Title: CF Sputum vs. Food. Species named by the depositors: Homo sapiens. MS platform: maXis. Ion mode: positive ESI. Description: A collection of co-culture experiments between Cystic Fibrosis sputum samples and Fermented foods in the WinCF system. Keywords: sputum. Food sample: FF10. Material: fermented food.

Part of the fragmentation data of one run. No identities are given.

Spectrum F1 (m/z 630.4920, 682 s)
151.075 <20>
169.049 <20>
177.055 <20>
179.034 <18>
180.069 <16>
195.065 <17>
197.079 <17>
221.044 <88>
223.059 <32>
239.055 <36>
241.070 <100>
242.079 <19>
295.116 <29>
298.131 <20>
337.270 <22>
521.306 <65>
523.315 <23>
627.506 <17>

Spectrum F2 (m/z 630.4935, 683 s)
151.076 <9>
169.049 <30>
179.073 <11>
195.065 <23>
197.081 <12>
211.060 <9>
221.045 <27>
223.058 <27>
239.053 <28>
240.053 <11>
241.069 <100>
242.075 <13>
295.116 <15>
297.130 <20>
313.124 <10>
315.143 <10>
369.188 <9>
521.301 <29>

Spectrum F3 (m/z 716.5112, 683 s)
89.058 <17>
166.098 <22>
184.074 <47>
239.087 <25>
239.256 <17>
304.265 <20>
335.218 <38>
336.218 <23>
391.279 <44>
392.284 <19>
503.562 <17>
573.465 <18>
575.505 <39>
576.507 <24>
620.477 <17>
713.433 <19>
713.533 <17>
716.504 <100>

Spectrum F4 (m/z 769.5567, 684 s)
101.071 <12>
145.106 <14>
155.184 <12>
184.072 <100>
190.106 <14>
239.234 <13>
279.081 <12>
281.166 <18>
295.145 <11>
328.097 <12>
337.128 <14>
339.141 <16>
401.252 <12>
450.271 <11>
498.334 <13>
559.481 <12>
577.504 <13>
709.523 <12>

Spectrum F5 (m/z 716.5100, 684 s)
101.067 <15>
123.119 <13>
184.073 <24>
207.135 <14>
251.089 <14>
266.149 <17>
304.264 <22>
322.212 <16>
335.219 <56>
336.218 <14>
391.282 <16>
391.364 <15>
424.257 <19>
575.505 <25>
577.515 <19>
659.442 <15>
713.541 <15>
716.505 <100>

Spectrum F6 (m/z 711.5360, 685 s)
96.921 <13>
207.102 <14>
233.082 <12>
235.095 <36>
239.087 <16>
251.089 <14>
278.142 <11>
279.085 <100>
280.088 <16>
297.097 <27>
313.300 <16>
322.122 <16>
353.155 <32>
378.198 <16>
424.274 <26>
595.402 <15>
707.540 <20>
711.536 <80>

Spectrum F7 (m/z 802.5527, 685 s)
89.062 <24>
184.071 <100>
279.163 <24>
297.097 <37>
300.083 <19>
311.147 <20>
336.150 <19>
338.156 <24>
353.149 <29>
407.348 <19>
423.230 <27>
585.384 <26>
630.437 <23>
635.445 <22>
733.484 <21>
799.455 <24>
800.539 <19>
802.551 <78>

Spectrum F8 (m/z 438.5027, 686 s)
129.077 <7>
137.097 <6>
137.160 <6>
147.076 <4>
154.148 <6>
178.005 <6>
181.164 <5>
184.111 <5>
187.950 <5>
200.202 <5>
205.192 <6>
214.255 <5>
320.156 <5>
375.364 <6>
393.352 <5>
421.482 <5>
436.235 <5>
438.502 <100>

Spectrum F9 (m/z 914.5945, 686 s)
121.070 <12>
200.118 <13>
227.196 <11>
321.944 <11>
322.133 <12>
337.281 <12>
378.191 <21>
418.185 <18>
475.258 <11>
492.256 <11>
499.378 <14>
549.310 <11>
623.921 <12>
681.600 <12>
746.161 <11>
909.445 <12>
911.544 <16>
914.588 <100>

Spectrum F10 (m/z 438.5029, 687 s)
81.063 <6>
95.083 <5>
111.054 <6>
117.986 <6>
141.125 <6>
152.155 <7>
162.131 <6>
165.167 <6>
208.092 <6>
227.199 <6>
237.182 <6>
251.117 <7>
259.284 <6>
293.280 <6>
295.203 <6>
423.414 <6>
436.322 <8>
438.502 <100>

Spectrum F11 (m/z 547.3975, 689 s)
97.074 <48>
150.134 <22>
160.830 <25>
175.113 <21>
189.102 <24>
205.123 <25>
206.138 <23>
235.126 <23>
239.228 <22>
256.259 <22>
307.198 <29>
383.254 <25>
434.468 <25>
544.381 <25>
544.522 <25>
545.452 <33>
545.531 <24>
547.397 <100>

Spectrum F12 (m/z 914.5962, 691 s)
70.064 <7>
174.939 <9>
239.241 <8>
283.030 <7>
293.151 <8>
339.135 <7>
378.189 <13>
378.278 <9>
381.151 <10>
418.186 <10>
419.196 <7>
420.199 <8>
433.226 <7>
490.323 <8>
593.110 <12>
779.563 <8>
912.614 <7>
914.596 <100>

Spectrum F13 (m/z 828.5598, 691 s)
101.065 <11>
104.109 <12>
288.159 <11>
297.095 <16>
314.121 <11>
321.096 <12>
334.172 <22>
335.167 <13>
337.127 <14>
351.159 <13>
353.157 <21>
406.225 <11>
416.275 <12>
457.326 <13>
493.258 <12>
571.364 <12>
768.579 <12>
828.560 <100>

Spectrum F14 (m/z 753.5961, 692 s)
91.052 <20>
184.075 <51>
237.075 <20>
261.078 <24>
279.084 <100>
293.066 <33>
297.096 <74>
336.148 <33>
337.279 <26>
353.160 <42>
392.207 <54>
409.228 <21>
689.503 <18>
749.538 <27>
750.468 <37>
750.534 <44>
751.489 <30>
751.550 <24>

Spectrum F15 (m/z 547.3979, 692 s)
133.105 <42>
152.074 <54>
155.144 <51>
177.091 <45>
180.099 <100>
180.168 <45>
270.251 <47>
294.122 <48>
294.171 <41>
353.304 <45>
401.376 <43>
425.386 <42>
500.457 <41>
502.484 <44>
505.425 <42>
526.376 <46>
545.457 <80>
547.400 <96>

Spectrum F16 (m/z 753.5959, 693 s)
184.074 <48>
233.079 <26>
243.069 <19>
261.070 <27>
279.084 <100>
290.143 <19>
293.100 <21>
295.115 <21>
297.095 <66>
313.279 <22>
335.145 <27>
336.141 <34>
353.162 <75>
409.223 <52>
520.334 <25>
749.532 <30>
750.537 <24>
751.538 <35>

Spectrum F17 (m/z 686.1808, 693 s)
207.028 <23>
223.064 <55>
225.046 <18>
281.055 <37>
283.094 <16>
295.117 <30>
296.144 <18>
299.065 <60>
313.139 <27>
314.185 <20>
355.070 <100>
356.069 <24>
357.074 <18>
371.102 <19>
372.098 <15>
429.088 <19>
510.389 <17>
521.414 <15>

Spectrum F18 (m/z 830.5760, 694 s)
116.079 <6>
124.086 <9>
184.072 <7>
220.110 <6>
301.749 <7>
332.147 <10>
334.168 <8>
353.177 <7>
366.186 <6>
377.189 <6>
447.265 <7>
552.661 <6>
573.478 <8>
716.435 <6>
770.547 <8>
782.141 <6>
828.558 <76>
830.577 <100>

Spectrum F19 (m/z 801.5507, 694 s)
86.095 <13>
127.039 <10>
184.074 <17>
231.169 <12>
258.124 <12>
279.088 <15>
297.098 <19>
305.247 <12>
321.136 <12>
323.098 <10>
336.142 <13>
345.276 <17>
353.163 <15>
381.812 <11>
417.208 <12>
539.354 <11>
733.497 <11>
801.549 <100>

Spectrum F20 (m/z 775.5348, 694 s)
98.992 <18>
125.084 <15>
129.054 <15>
177.128 <16>
184.071 <85>
191.782 <17>
228.091 <34>
287.101 <15>
350.269 <18>
351.105 <29>
452.331 <16>
467.401 <16>
512.358 <35>
513.349 <19>
554.392 <23>
772.990 <17>
773.521 <16>
775.531 <100>

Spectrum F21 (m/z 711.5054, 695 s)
146.066 <19>
205.122 <18>
207.110 <23>
221.084 <19>
233.081 <54>
235.097 <26>
239.089 <18>
251.088 <18>
261.075 <39>
279.086 <100>
279.122 <19>
297.099 <42>
311.116 <18>
324.135 <19>
353.161 <34>
369.226 <20>
409.219 <20>
576.496 <23>

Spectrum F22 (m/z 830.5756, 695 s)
125.081 <8>
184.092 <6>
249.114 <6>
279.090 <7>
295.115 <8>
296.116 <5>
302.108 <5>
334.164 <7>
355.163 <6>
361.269 <7>
392.162 <5>
400.187 <5>
718.458 <7>
768.570 <8>
770.552 <7>
773.522 <7>
828.561 <98>
830.576 <100>

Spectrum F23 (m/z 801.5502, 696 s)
133.088 <14>
135.006 <10>
165.055 <10>
175.092 <11>
184.073 <31>
263.236 <20>
276.232 <10>
279.085 <15>
310.300 <9>
333.238 <11>
337.271 <10>
340.135 <10>
351.319 <12>
353.164 <14>
379.168 <10>
579.341 <10>
734.491 <13>
801.552 <100>

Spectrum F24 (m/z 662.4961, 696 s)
101.071 <10>
229.112 <10>
250.192 <9>
256.237 <10>
311.288 <11>
337.196 <10>
377.277 <11>
420.313 <9>
448.300 <13>
475.363 <9>
499.348 <9>
529.442 <9>
550.367 <9>
551.377 <11>
613.524 <11>
659.444 <22>
660.466 <13>
662.494 <100>

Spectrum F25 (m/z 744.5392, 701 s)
101.069 <13>
124.083 <8>
181.092 <10>
184.072 <52>
251.090 <33>
253.073 <19>
269.102 <19>
308.150 <9>
309.134 <12>
327.141 <8>
601.521 <14>
632.409 <9>
635.374 <10>
674.471 <9>
684.512 <10>
687.490 <13>
742.526 <17>
744.533 <100>

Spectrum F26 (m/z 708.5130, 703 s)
133.082 <18>
248.125 <16>
250.145 <14>
291.231 <16>
294.133 <40>
295.132 <15>
495.263 <57>
496.266 <12>
551.327 <100>
552.333 <54>
607.386 <98>
608.394 <53>
609.398 <29>
647.448 <22>
648.459 <19>
663.450 <55>
664.456 <57>
706.529 <12>

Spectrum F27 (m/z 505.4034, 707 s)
107.050 <55>
109.100 <100>
126.044 <66>
131.088 <82>
141.069 <97>
147.117 <73>
167.082 <56>
209.155 <52>
223.151 <56>
254.284 <56>
255.169 <70>
267.176 <54>
268.214 <54>
282.308 <56>
310.191 <66>
346.207 <52>
425.471 <52>
505.408 <70>

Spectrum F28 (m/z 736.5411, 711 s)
150.094 <21>
181.048 <62>
184.072 <20>
239.088 <17>
258.149 <29>
288.119 <30>
290.140 <33>
304.161 <18>
306.129 <27>
308.148 <100>
330.133 <23>
348.146 <54>
349.150 <30>
404.214 <21>
551.330 <21>
607.393 <21>
663.448 <31>
733.483 <19>

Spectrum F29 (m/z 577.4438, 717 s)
96.914 <10>
151.074 <8>
233.192 <7>
267.199 <7>
295.187 <20>
296.188 <7>
311.878 <10>
318.048 <8>
379.397 <7>
464.312 <8>
479.455 <7>
534.454 <8>
536.570 <14>
538.605 <8>
561.736 <7>
574.410 <11>
575.044 <10>
577.443 <100>

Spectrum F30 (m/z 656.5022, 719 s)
83.048 <7>
152.077 <10>
179.069 <7>
197.083 <14>
208.067 <8>
225.076 <100>
225.108 <7>
226.081 <7>
227.077 <7>
231.069 <8>
255.120 <7>
264.133 <7>
282.134 <9>
380.316 <7>
399.221 <7>
442.352 <8>
484.552 <8>
616.388 <8>

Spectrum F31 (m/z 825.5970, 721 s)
101.070 <15>
118.094 <12>
148.088 <12>
163.096 <12>
164.116 <20>
165.112 <100>
166.097 <74>
173.161 <11>
184.074 <28>
277.107 <10>
288.179 <10>
295.115 <19>
317.217 <10>
352.182 <10>
363.714 <10>
685.427 <10>
686.435 <13>
825.596 <31>

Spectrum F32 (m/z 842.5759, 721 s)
124.081 <19>
125.069 <12>
138.105 <12>
151.015 <13>
177.114 <20>
178.130 <13>
180.113 <17>
181.111 <13>
184.077 <22>
184.103 <12>
203.938 <13>
228.081 <13>
347.175 <18>
348.171 <13>
364.183 <16>
365.179 <13>
475.064 <12>
842.578 <100>

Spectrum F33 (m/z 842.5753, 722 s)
163.090 <8>
177.078 <10>
178.120 <14>
179.117 <11>
180.080 <12>
182.133 <8>
182.189 <20>
279.085 <10>
309.128 <9>
323.116 <9>
333.111 <8>
364.171 <10>
365.185 <9>
399.176 <8>
784.588 <8>
812.665 <10>
840.619 <8>
842.577 <100>

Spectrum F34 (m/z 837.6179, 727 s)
64.962 <13>
89.060 <13>
99.080 <13>
123.119 <14>
173.080 <20>
176.129 <13>
278.106 <12>
295.120 <24>
310.149 <13>
328.152 <18>
328.198 <12>
346.167 <87>
346.214 <15>
364.175 <100>
364.224 <18>
365.181 <28>
476.299 <18>
833.540 <24>

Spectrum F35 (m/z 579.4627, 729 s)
107.052 <16>
122.092 <12>
133.064 <12>
135.048 <14>
154.123 <13>
161.059 <20>
163.146 <14>
176.098 <13>
179.073 <20>
207.064 <29>
225.075 <100>
298.300 <12>
353.307 <15>
372.264 <12>
519.433 <17>
536.576 <34>
537.580 <18>
577.443 <29>

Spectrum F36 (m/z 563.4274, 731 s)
96.920 <17>
102.119 <18>
133.094 <21>
147.115 <15>
177.168 <19>
189.168 <20>
277.115 <14>
283.321 <13>
339.172 <14>
377.374 <17>
389.381 <13>
449.283 <14>
450.305 <13>
451.299 <21>
472.157 <15>
506.565 <14>
560.465 <14>
563.424 <100>

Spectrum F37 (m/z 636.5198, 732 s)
133.064 <10>
161.060 <8>
163.111 <6>
179.069 <9>
189.056 <14>
190.123 <7>
192.136 <5>
197.079 <5>
207.066 <26>
220.103 <7>
225.076 <100>
226.081 <12>
234.115 <5>
243.088 <9>
262.113 <4>
264.122 <33>
265.133 <4>
265.137 <5>

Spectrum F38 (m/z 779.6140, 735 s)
98.982 <12>
116.077 <12>
174.070 <14>
184.074 <35>
218.109 <12>
233.177 <13>
292.169 <12>
302.139 <49>
320.150 <100>
321.179 <13>
322.163 <19>
338.153 <19>
409.273 <15>
450.280 <16>
607.386 <22>
664.466 <21>
777.550 <43>
779.608 <14>

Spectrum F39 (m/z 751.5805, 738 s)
228.136 <5>
246.153 <4>
256.132 <8>
274.143 <15>
275.151 <6>
284.127 <4>
292.159 <5>
302.137 <6>
320.149 <100>
321.151 <15>
322.155 <9>
338.162 <10>
450.281 <6>
451.283 <4>
688.503 <8>
747.495 <4>
748.529 <13>
749.539 <10>

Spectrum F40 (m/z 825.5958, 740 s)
101.071 <24>
163.095 <15>
184.073 <40>
223.158 <13>
277.116 <15>
279.089 <18>
317.229 <14>
321.158 <21>
345.215 <33>
352.140 <14>
388.244 <29>
407.220 <34>
408.239 <14>
477.316 <14>
661.461 <27>
685.452 <15>
756.527 <14>
825.595 <100>

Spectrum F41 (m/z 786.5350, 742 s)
92.928 <13>
123.091 <11>
124.087 <97>
125.073 <22>
145.085 <10>
146.063 <10>
184.074 <100>
219.105 <10>
265.105 <17>
293.076 <10>
295.118 <12>
313.274 <20>
325.231 <11>
326.235 <11>
341.126 <10>
354.241 <16>
607.388 <22>
608.398 <14>

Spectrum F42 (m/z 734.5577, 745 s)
101.070 <23>
122.069 <12>
163.148 <11>
164.010 <12>
247.142 <12>
256.130 <14>
274.145 <26>
274.189 <12>
302.140 <20>
306.134 <13>
320.149 <100>
321.154 <21>
322.044 <11>
337.191 <17>
345.178 <32>
346.182 <25>
575.423 <22>
731.430 <17>

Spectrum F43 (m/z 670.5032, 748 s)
83.083 <7>
106.064 <6>
118.088 <6>
177.087 <6>
195.170 <6>
256.951 <7>
284.266 <6>
327.214 <7>
332.260 <6>
337.235 <14>
425.320 <6>
446.253 <10>
473.230 <6>
558.376 <17>
559.383 <7>
629.369 <19>
667.581 <7>
670.503 <100>

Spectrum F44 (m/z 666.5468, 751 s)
165.088 <5>
202.125 <13>
204.139 <53>
204.179 <6>
205.140 <10>
232.133 <11>
248.130 <9>
276.123 <100>
277.126 <17>
283.260 <6>
294.133 <22>
406.253 <6>
446.252 <6>
495.264 <6>
558.373 <22>
608.387 <5>
663.469 <13>
664.472 <6>

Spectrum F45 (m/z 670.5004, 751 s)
101.069 <2>
177.088 <4>
181.048 <2>
204.137 <4>
208.132 <2>
221.077 <2>
239.092 <2>
294.135 <2>
337.233 <4>
446.246 <4>
447.256 <3>
497.374 <2>
558.376 <22>
559.384 <7>
560.380 <2>
561.403 <2>
667.408 <2>
670.501 <100>

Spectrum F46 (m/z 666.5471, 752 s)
121.063 <10>
122.065 <6>
174.124 <8>
177.124 <7>
202.122 <13>
204.138 <71>
205.142 <9>
206.144 <6>
220.131 <7>
248.128 <8>
250.145 <9>
276.122 <100>
277.127 <13>
278.128 <7>
294.134 <34>
446.248 <11>
558.374 <20>
663.474 <7>

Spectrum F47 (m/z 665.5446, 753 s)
121.064 <16>
147.116 <8>
174.127 <10>
202.121 <9>
204.137 <50>
205.141 <12>
248.127 <7>
250.148 <10>
276.123 <100>
277.127 <25>
278.131 <10>
294.135 <20>
295.136 <8>
311.295 <6>
551.327 <6>
558.371 <8>
662.469 <12>
663.479 <9>

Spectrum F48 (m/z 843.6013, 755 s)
184.888 <13>
197.106 <13>
217.970 <12>
241.064 <14>
279.087 <25>
293.171 <12>
311.186 <12>
335.105 <12>
337.076 <13>
346.164 <21>
497.358 <12>
566.370 <12>
575.431 <16>
616.496 <18>
693.604 <12>
783.582 <20>
783.624 <14>
843.599 <100>

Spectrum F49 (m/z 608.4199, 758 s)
82.944 <15>
85.104 <18>
101.071 <35>
102.074 <19>
109.100 <19>
110.103 <15>
129.056 <18>
227.199 <19>
231.213 <15>
279.263 <18>
284.288 <18>
311.298 <16>
477.336 <16>
565.491 <16>
605.386 <16>
605.513 <19>
606.614 <16>
608.417 <100>

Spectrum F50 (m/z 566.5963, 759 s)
99.873 <5>
109.063 <60>
125.059 <8>
126.166 <6>
137.059 <17>
153.054 <17>
171.038 <5>
171.059 <8>
181.049 <100>
182.050 <5>
199.060 <21>
268.304 <7>
284.300 <7>
291.234 <5>
310.310 <6>
397.653 <5>
453.486 <6>
564.608 <9>

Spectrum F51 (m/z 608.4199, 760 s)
97.100 <10>
101.070 <9>
109.094 <7>
111.046 <7>
129.054 <9>
135.004 <7>
144.881 <7>
149.140 <9>
191.111 <9>
231.168 <9>
261.183 <7>
307.839 <8>
349.244 <8>
482.471 <8>
593.458 <9>
605.435 <9>
606.218 <10>
608.421 <100>

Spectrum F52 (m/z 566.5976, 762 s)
91.052 <11>
109.062 <31>
137.058 <19>
153.056 <16>
169.117 <10>
181.049 <100>
197.109 <13>
199.060 <28>
199.093 <10>
200.923 <10>
266.189 <10>
267.264 <10>
282.278 <15>
282.312 <20>
311.186 <15>
321.068 <10>
508.573 <12>
523.564 <11>

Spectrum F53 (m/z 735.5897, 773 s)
97.104 <22>
184.074 <24>
233.124 <14>
279.135 <22>
346.233 <14>
359.364 <16>
391.261 <100>
392.265 <19>
400.215 <14>
409.274 <30>
410.269 <14>
521.398 <32>
539.405 <23>
624.470 <18>
651.530 <27>
653.551 <21>
732.417 <24>
735.580 <28>

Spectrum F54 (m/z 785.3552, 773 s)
98.982 <13>
106.070 <13>
111.084 <16>
124.088 <13>
133.087 <13>
139.003 <16>
163.111 <13>
184.072 <100>
185.077 <24>
219.176 <10>
255.175 <12>
340.297 <11>
349.158 <15>
392.270 <13>
394.296 <11>
430.051 <12>
563.224 <35>
566.235 <11>

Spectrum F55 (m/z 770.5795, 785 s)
184.073 <100>
195.104 <21>
261.072 <34>
267.087 <32>
279.090 <39>
283.092 <28>
285.097 <36>
289.067 <28>
307.079 <54>
308.092 <40>
325.091 <45>
335.149 <41>
371.175 <23>
381.158 <61>
437.221 <40>
438.216 <19>
489.430 <20>
768.491 <20>

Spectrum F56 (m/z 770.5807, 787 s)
184.074 <100>
185.076 <23>
186.083 <17>
215.069 <13>
263.089 <19>
267.084 <18>
279.084 <12>
285.099 <14>
297.100 <12>
307.083 <25>
308.084 <20>
325.090 <36>
365.107 <12>
381.154 <17>
437.224 <14>
702.593 <16>
709.505 <14>
767.486 <12>

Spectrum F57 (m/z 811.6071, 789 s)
104.109 <6>
126.097 <6>
135.009 <6>
146.981 <11>
150.098 <5>
168.186 <5>
184.073 <100>
185.077 <12>
207.998 <15>
312.215 <5>
337.272 <6>
605.556 <5>
616.507 <5>
627.531 <8>
676.570 <6>
751.529 <10>
752.521 <7>
768.427 <5>

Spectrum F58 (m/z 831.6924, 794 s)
104.109 <5>
140.072 <6>
147.119 <5>
175.113 <6>
184.073 <100>
185.078 <5>
241.151 <5>
245.155 <5>
299.068 <5>
326.117 <5>
352.034 <6>
360.155 <6>
446.327 <5>
573.484 <24>
574.485 <7>
776.577 <6>
827.977 <6>
831.695 <12>
